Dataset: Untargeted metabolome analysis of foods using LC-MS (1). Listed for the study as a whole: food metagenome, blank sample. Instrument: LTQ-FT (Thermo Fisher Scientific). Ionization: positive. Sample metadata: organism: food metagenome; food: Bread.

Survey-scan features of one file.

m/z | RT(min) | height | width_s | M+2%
848.967 | 48.92 | 1.3e5 | 15 | -
849.479 | 48.98 | 1.1e5 | 12 | -
996.437 | 49.44 | 4.1e5 | 19 | -
996.187 | 49.44 | 3.4e5 | 19 | -
837.802 | 49.44 | 1.6e5 | 23 | -
570.340 | 49.69 | 2.3e5 | 29 | -
955.924 | 49.84 | 1.4e6 | 24 | -
955.673 | 49.84 | 1.3e6 | 21 | -
955.423 | 49.84 | 6.0e5 | 24 | -
1274.240 | 49.84 | 5.7e5 | 24 | -
843.092 | 49.84 | 1.1e5 | 61 | -
941.670 | 50.01 | 4.2e5 | 22 | -
942.171 | 50.01 | 2.3e5 | 20 | -
941.417 | 50.10 | 3.3e5 | 20 | -
1254.897 | 50.10 | 1.3e5 | 20 | -
870.820 | 50.58 | 1.4e5 | 15 | -
612.645 | 50.72 | 1.2e5 | 91 | -
843.093 | 50.75 | 1.2e5 | 75 | -
614.737 | 50.75 | 1.1e5 | 170 | -
750.200 | 50.79 | 1.2e5 | 86 | -
962.240 | 50.82 | 1.2e5 | 49 | -
967.409 | 50.82 | 1.1e5 | 57 | -
1238.118 | 50.86 | 1.9e5 | 22 | -
933.510 | 50.99 | 1.6e5 | 21 | -
352.332 | 51.05 | 3.3e5 | 19 | -
995.879 | 51.17 | 1.8e5 | 15 | -
996.210 | 51.17 | 1.6e5 | 16 | -
393.274 | 53.12 | 4.7e5 | 19 | -
401.337 | 53.19 | 3.6e5 | 19 | -
397.306 | 53.32 | 1.3e5 | 28 | -
932.196 | 53.49 | 1.3e5 | 19 | -
557.343 | 54.00 | 1.7e5 | 38 | 8
377.280 | 54.37 | 5.9e5 | 35 | -
162.091 | 54.69 | 2.4e5 | 33 | -
541.348 | 54.86 | 9.2e5 | 38 | 6
395.290 | 55.74 | 3.0e6 | 24 | 3
1126.112 | 55.82 | 1.9e5 | 27 | -
1125.864 | 55.82 | 1.7e5 | 31 | -
399.321 | 55.98 | 4.0e5 | 21 | -
379.295 | 56.18 | 5.2e5 | 19 | 2
